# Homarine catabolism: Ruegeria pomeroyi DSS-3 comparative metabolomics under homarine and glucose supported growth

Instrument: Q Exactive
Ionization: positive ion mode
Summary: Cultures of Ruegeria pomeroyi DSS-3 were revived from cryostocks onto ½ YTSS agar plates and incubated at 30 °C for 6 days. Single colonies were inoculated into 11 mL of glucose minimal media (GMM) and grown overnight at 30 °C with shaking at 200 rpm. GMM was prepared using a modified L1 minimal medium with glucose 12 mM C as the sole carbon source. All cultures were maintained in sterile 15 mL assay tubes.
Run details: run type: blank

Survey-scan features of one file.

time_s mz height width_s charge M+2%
693 103.0507 6.9e4 4 - -
693 129.0660 6.8e4 6 - -
693 125.0711 6.8e4 18 - -
693 176.1394 6.7e4 15 - -
693 154.0978 6.6e4 7 - -
693 99.0922 6.6e4 6 - -
693 129.1024 6.5e4 6 - -
693 156.0768 5.9e4 4 - -
693 245.0955 5.9e4 6 - -
693 138.0663 5.3e4 8 - -
693 133.0609 5.2e4 4 - -
693 137.0821 4.9e4 4 - -
693 136.0870 4.9e4 5 - -
693 112.0509 4.6e4 118 - -
693 210.0583 4.5e4 8 - -
693 143.0816 4.3e4 5 - -
693 127.0504 4.1e4 6 - -
693 115.0505 3.9e4 4 - -
693 85.0403 3.9e4 8 - -
693 119.0828 3.9e4 4 - -
693 105.0669 3.8e4 7 - -
693 127.0617 3.8e4 4 - -
693 109.0764 3.7e4 4 - -
693 132.1020 3.5e4 29 - -
693 103.9560 3.3e4 11 - -
693 92.0711 3.0e4 70 - -
693 108.0560 2.9e4 6 - -
693 159.1128 2.9e4 8 - -
693 124.1002 2.7e4 15 - -
693 153.0771 2.7e4 17 - -
693 72.0451 2.7e4 9 - -
693 150.1026 2.1e4 13 - -
693 104.1074 2.0e4 34 - -
693 130.9666 1.9e4 44 - -
693 144.1019 1.8e4 15 - -
693 128.0708 1.8e4 99 - -
693 95.0443 1.8e4 22 - -
693 167.0128 1.6e4 38 - -
694 81.0454 9.3e4 273 - -
694 188.1282 2.0e4 51 - -
694 387.9714 1.9e4 12 - -
694 197.0085 1.8e4 31 - -
694 150.0914 1.6e4 84 - -
694 387.9584 1.6e4 9 - -
695 214.0063 9.0e4 21 - -
695 365.9771 3.6e4 17 - -
695 60.0672 2.6e4 5 - -
696 365.1055 1.0e5 81 - -
696 233.1125 2.5e4 22 - -
696 175.0714 1.7e4 14 - -
697 249.0159 3.2e4 16 - -
698 193.0949 2.9e4 47 - -
698 229.9802 2.5e4 14 - -
698 403.1121 2.4e4 14 - -
699 233.0383 8.8e4 18 1 16
699 141.0004 6.4e4 9 - -
699 227.0337 6.1e4 13 - -
699 361.0467 4.9e4 12 - -
699 110.0604 1.8e4 28 - -
699 131.1180 1.7e4 73 - -
700 383.0412 8.3e4 12 - -
700 106.0503 7.9e4 14 - -
700 211.0564 6.2e4 14 1 -
700 317.0952 5.3e4 7 - -
700 480.1141 3.8e4 8 - -
700 502.0958 3.0e4 7 - -
700 148.0965 2.4e4 7 - -
700 253.9988 2.4e4 22 - -
700 228.2322 2.3e4 47 - -
700 254.0805 1.9e4 8 - -
700 108.0575 1.8e4 25 - -
700 229.0670 1.8e4 11 - -
700 204.1232 1.7e4 16 - -
701 361.0592 1.6e5 10 1 -
701 250.0510 1.0e5 17 - -
701 333.0604 7.5e4 10 - -
701 464.1365 4.5e4 7 - -
701 85.0290 4.5e4 9 - -
701 355.0421 4.1e4 12 - -
701 367.0939 4.0e4 44 - -
701 508.0997 3.9e4 9 - -
701 199.0438 3.4e4 11 - -
701 352.2593 2.6e4 32 - -
701 189.0870 2.6e4 8 - -
701 270.0015 2.4e4 12 - -
701 114.0554 2.2e4 6 - -
702 339.0774 1.1e5 9 1 -
702 207.9983 7.0e4 18 - -
702 268.0605 5.2e4 15 - -
702 60.0674 4.6e4 17 - -
702 186.0164 4.3e4 8 - -
702 295.1136 3.2e4 7 - -
702 486.1179 2.4e4 8 - -
702 524.0775 2.1e4 8 - -
702 233.0508 2.1e4 16 - -
702 172.0604 1.8e4 8 - -
702 177.0617 1.7e4 8 - -
703 252.0829 1.1e5 14 - -
703 149.0576 6.7e4 11 - -
703 216.0630 6.4e4 11 - -
703 131.0340 3.9e4 9 - -
703 248.0197 3.4e4 11 - -
703 232.0043 3.3e4 17 - -
703 161.1285 3.0e4 106 - -
703 171.1380 2.3e4 20 - -
703 234.1852 2.2e4 20 - -
703 226.7525 1.9e4 26 - -
703 131.0472 1.8e4 11 - -
703 383.0289 1.7e4 12 - -
703 238.0451 3.4e4 11 - -
703 211.1693 2.7e4 22 - -
703 277.0969 2.3e4 40 - -
703 377.0338 2.1e4 5 - -
704 546.1818 8.9e4 8 - -
704 162.0087 4.6e4 73 - -
704 111.0808 1.9e4 9 - -
704 384.3583 1.7e4 135 - -
705 502.2174 8.5e4 9 - -
705 141.0004 6.7e4 20 - -
705 219.0975 4.8e4 9 - -
705 63.0642 3.2e4 81 - -
705 540.1634 3.1e4 10 - -
705 84.9119 2.3e4 31 - -
705 329.2797 1.9e4 35 - -
705 171.0844 1.8e4 35 - -
705 164.1363 1.7e4 81 - -
705 298.0527 1.6e4 10 - -
706 61.0485 6.6e4 87 - -
706 524.1859 5.3e4 8 - -
706 568.1623 2.4e4 7 - -
706 96.0813 2.3e4 86 - -
706 339.2641 1.8e4 30 - -
707 112.1124 4.6e4 214 - -
707 142.1227 2.5e4 30 - -
707 122.0270 2.4e4 53 - -
707 192.1748 1.8e4 18 - -
707 104.1074 1.6e4 110 - -
708 138.0914 6.5e4 138 - -
708 188.1281 1.9e4 21 - -
708 121.0762 1.8e4 51 - -
708 243.2067 1.7e4 78 - -
709 120.0559 2.3e4 18 - -
709 360.1498 2.1e4 45 - -
709 316.2844 1.9e4 19 - -
709 455.1230 1.8e4 21 - -
709 160.0969 1.7e4 18 - -
709 193.1337 1.7e4 45 - -
710 392.1161 6.5e4 17 - -
710 106.0529 2.9e4 138 - -
710 416.2161 1.8e4 9 - -
710 108.0578 1.6e4 6 - -
711 588.2339 9.8e4 15 1 -
711 133.0590 9.2e4 12 - -
711 399.1146 4.3e4 11 - -
711 395.1178 3.2e4 18 - -
711 398.1243 2.4e4 10 - -
711 433.1027 1.9e4 12 - -
711 418.1591 1.9e4 15 - -
712 399.1275 9.9e4 13 - -
712 731.3023 7.5e4 9 - -
712 89.0424 7.0e4 14 - -
712 355.1637 6.6e4 11 - -
712 186.1068 4.1e4 12 - -
712 139.0503 2.6e4 25 - -
712 164.0069 1.7e4 52 - -
713 337.1531 1.2e5 13 - -
713 151.0697 9.5e4 14 1 18
713 102.0456 8.2e4 14 - -
713 375.1392 5.6e4 15 - -
713 169.0802 4.8e4 12 - -
713 434.1370 4.1e4 9 - -
713 301.1319 3.7e4 12 - -
713 744.1285 2.8e4 12 - -
713 483.1100 2.7e4 10 - -
713 302.0195 2.6e4 11 - -
713 336.1495 2.2e4 9 - -
713 435.1044 1.9e4 15 - -
714 722.1476 3.6e4 8 - -
714 700.1648 2.7e4 8 - -
714 461.1279 2.6e4 8 - -
714 73.0476 2.0e4 8 - -
714 157.1700 1.7e4 134 - -
714 726.3460 1.6e4 7 - -
715 76.0400 5.2e4 14 - -
715 148.0968 1.7e4 18 - -
715 132.0558 1.7e4 8 - -
715 332.1621 1.7e4 86 - -
716 367.9913 8.8e4 14 1 -
716 363.0357 6.3e4 11 - -
716 140.0374 3.9e4 74 - -
716 344.0139 3.8e4 13 - -
716 204.1175 2.7e4 11 - -
716 162.0761 2.7e4 11 - -
716 120.0658 1.9e4 25 - -
716 133.0762 1.9e4 34 - -
716 245.0954 1.7e4 25 - -
716 315.3005 1.6e4 80 - -
716 533.0877 1.6e4 8 - -
717 389.9731 4.5e4 10 - -
717 156.1383 1.7e4 92 - -
721 134.0449 4.9e4 14 - -
722 416.8469 1.8e4 16 - -
723 141.0004 5.5e4 6 - -
723 301.9773 2.1e4 21 - -
724 137.9839 5.9e4 35 - -
724 258.9164 2.2e4 21 - -
724 360.3235 1.9e4 24 - -
724 279.9026 1.8e4 14 - -
726 298.9088 3.0e4 21 - -
726 277.9609 2.0e4 17 - -
726 240.9182 1.7e4 30 - -
727 300.9768 8.8e4 23 - -
727 278.9949 6.7e4 51 - -
727 337.9276 2.5e4 16 - -
727 294.9724 2.4e4 31 - -
727 302.9742 1.7e4 27 - -
728 278.9031 7.8e4 24 - -
728 141.0004 5.3e4 16 - -
728 356.8804 3.9e4 19 - -
728 259.9504 3.0e4 18 - -
728 396.9160 2.0e4 31 - -
729 176.1030 3.4e4 21 - -
729 399.8908 1.8e4 20 - -
730 335.0637 1.8e4 19 - -
730 359.9096 1.7e4 13 - -
731 159.0765 2.8e4 20 - -
731 276.1190 2.1e4 10 - -
731 173.0210 1.9e4 16 - -
732 280.9923 1.7e4 27 - -
733 98.9846 2.6e4 18 - -
733 80.9485 1.8e4 34 - -
738 182.9968 3.1e4 12 - -
738 202.0325 2.5e4 13 - -
739 189.0048 1.3e5 13 - -
739 226.0474 1.2e5 12 1 12
739 243.0591 6.4e4 12 - -
739 265.0410 3.5e4 10 - -
739 162.9978 3.0e4 11 - -
739 204.9788 2.5e4 11 - -
739 264.0068 2.2e4 10 - -
739 352.0703 1.6e4 7 - -
740 227.0814 1.2e5 11 1 -
740 330.0884 5.5e4 7 - -
740 311.0565 4.2e4 7 - -
740 228.9974 2.9e4 15 - -
740 382.0019 2.6e4 12 - -
740 333.0384 2.4e4 8 - -
740 208.0495 2.2e4 10 - -
741 248.0294 4.3e4 12 - -
741 134.0813 2.2e4 14 - -
741 224.0144 1.9e4 11 - -
741 360.0200 1.7e4 8 - -
742 212.0530 1.8e4 10 - -
742 339.0337 1.7e4 4 - -
743 250.1778 2.9e4 217 - -
744 140.0373 2.3e4 23 - -
745 216.9945 1.5e5 11 - -
745 127.0253 1.0e5 10 - -
745 258.0085 2.6e4 10 - -
745 293.0304 2.3e4 11 - -
746 195.0126 6.1e4 10 - -
746 277.0531 3.8e4 11 - -
746 238.9765 3.8e4 10 - -
746 190.0571 3.5e4 10 - -
747 232.9684 2.8e4 10 - -
747 214.0571 2.4e4 9 - -
747 258.0211 1.9e4 10 - -
747 256.9746 1.8e4 8 - -
748 172.0243 2.9e4 9 - -
748 215.9882 1.7e4 8 - -
749 190.9927 3.9e4 11 - -
752 199.9837 1.8e4 21 - -
754 277.1394 2.6e4 12 - -
757 115.0505 1.9e4 53 - -
760 461.1284 8.2e4 16 - -
760 433.1029 3.5e4 16 - -
760 573.0800 2.1e4 16 - -
761 60.0582 1.8e5 35 - -
761 417.1255 7.5e4 16 - -
761 141.0004 6.1e4 21 - -
761 399.1439 2.4e4 16 - -
761 393.1197 1.6e5 12 - -
761 399.1275 9.8e4 15 - -
761 138.0913 5.9e4 14 - -
761 374.1945 1.8e4 12 - -
761 417.1561 1.7e4 13 - -
762 371.1868 8.4e4 13 - -
762 731.3024 6.0e4 10 - -
762 434.1371 5.7e4 14 - -
762 115.1233 5.1e4 98 - -
762 439.1076 2.7e4 15 - -
762 392.1161 2.6e4 12 - -
762 460.1248 2.1e4 8 - -
762 730.2968 2.0e4 9 - -
763 418.1595 1.1e5 14 1 13
763 588.2335 2.9e4 12 - -
763 726.3465 2.8e4 12 - -
765 138.0913 6.5e4 5 - -
765 483.1107 3.6e4 16 - -
765 193.1337 1.6e4 19 - -
766 477.1037 2.1e4 13 - -
768 112.0621 4.7e4 17 - -
768 106.0529 2.2e4 18 - -
768 97.0513 1.7e4 9 - -
769 138.0913 6.8e4 10 - -
769 60.0674 3.2e4 31 - -
769 144.1020 1.6e4 67 - -
770 141.0004 6.0e4 50 - -
771 94.0456 1.1e5 115 - -
774 140.9591 3.8e4 69 - -
775 294.8770 1.9e4 57 - -
775 182.0319 1.8e4 75 - -
776 178.9927 3.8e4 16 - -
778 300.8849 2.9e4 43 - -
778 275.9279 2.0e4 46 - -
780 258.9163 3.0e4 45 - -
780 399.8905 2.0e4 57 - -
780 316.9536 1.6e4 52 - -
782 198.9496 4.0e4 67 - -
782 160.9014 1.9e4 66 - -
784 299.9427 6.9e4 66 - -
784 240.9183 2.2e4 52 - -
784 166.0711 1.8e4 67 - -
785 484.1166 2.3e4 16 - -
785 274.0569 1.6e4 54 - -
786 218.9364 5.6e4 55 - -
787 252.0456 2.3e4 71 - -
788 96.9578 3.4e4 70 - -
789 60.0582 1.8e5 16 - -
789 300.9432 1.9e4 68 - -
790 275.0910 1.7e4 87 - -
790 183.0285 1.7e4 31 - -
791 122.0065 1.5e5 93 1 -
791 364.8805 1.7e4 48 - -
792 337.9276 1.7e4 51 - -
793 168.9460 4.3e4 52 - -
794 220.9317 1.7e4 70 - -
795 120.9725 9.9e4 68 - -
795 136.9499 2.2e4 64 - -
795 302.9741 1.8e4 72 - -
796 234.9178 3.4e4 60 - -
797 144.9275 1.4e5 69 - -
797 268.8932 2.0e4 50 - -
800 62.9825 1.5e5 95 - -
800 298.9089 5.8e4 50 - -
800 226.9365 2.7e4 64 - -
800 197.1223 2.7e4 40 - -
800 184.9200 1.6e4 70 - -
801 202.9222 6.5e4 62 - -
801 78.9563 4.9e4 70 - -
801 187.9448 1.7e4 65 - -
802 60.0582 1.8e5 13 - -
802 400.8875 3.4e4 42 - -
803 163.0329 7.8e4 70 1 -
803 167.0678 2.0e4 81 - -
804 162.9291 5.5e4 68 - -
804 140.0212 3.6e4 128 - -
804 142.0517 3.2e4 113 - -
805 218.8956 2.0e4 64 - -
805 188.9416 2.0e4 58 - -
805 199.0415 1.9e4 47 - -
805 155.9819 1.9e4 71 - -
805 212.9860 1.7e4 58 - -
805 264.9213 1.7e4 55 - -
806 186.9441 1.2e5 65 - -
806 261.9463 2.4e4 56 - -
807 73.0767 1.6e5 4 - -
807 148.0604 1.1e5 4 - -
807 69.0454 7.4e4 4 - -
807 102.0666 6.5e4 4 - -
807 85.0766 6.0e4 4 - -
807 117.0661 5.4e4 4 - -
807 111.0920 5.2e4 5 - -
807 151.0353 5.0e4 124 - -
807 100.0873 4.7e4 4 - -
807 117.1138 3.6e4 8 - -
807 89.0351 3.6e4 7 - -
807 117.1026 3.5e4 5 - -
807 115.0869 3.4e4 7 - -
807 126.1027 3.3e4 7 - -
807 179.0353 2.9e4 31 - -
807 131.0817 2.6e4 6 - -
807 129.1024 2.6e4 5 - -
807 128.0819 2.5e4 6 - -
807 145.0973 2.2e4 26 - -
807 132.0768 2.2e4 7 - -
807 286.2488 2.2e4 205 - -
807 85.0402 2.1e4 55 - -
807 133.0613 2.0e4 13 - -
807 150.1026 1.8e4 61 - -
807 127.0504 1.7e4 35 - -
808 203.9557 6.5e4 67 - -
808 165.0707 6.1e4 115 - -
809 197.0085 8.0e4 69 - -
809 161.9988 3.5e4 66 - -
809 315.9201 2.8e4 51 - -
809 124.0040 2.6e4 81 - -
809 192.0618 2.4e4 73 - -
809 221.0234 2.2e4 54 - -
810 181.0306 4.6e4 70 - -
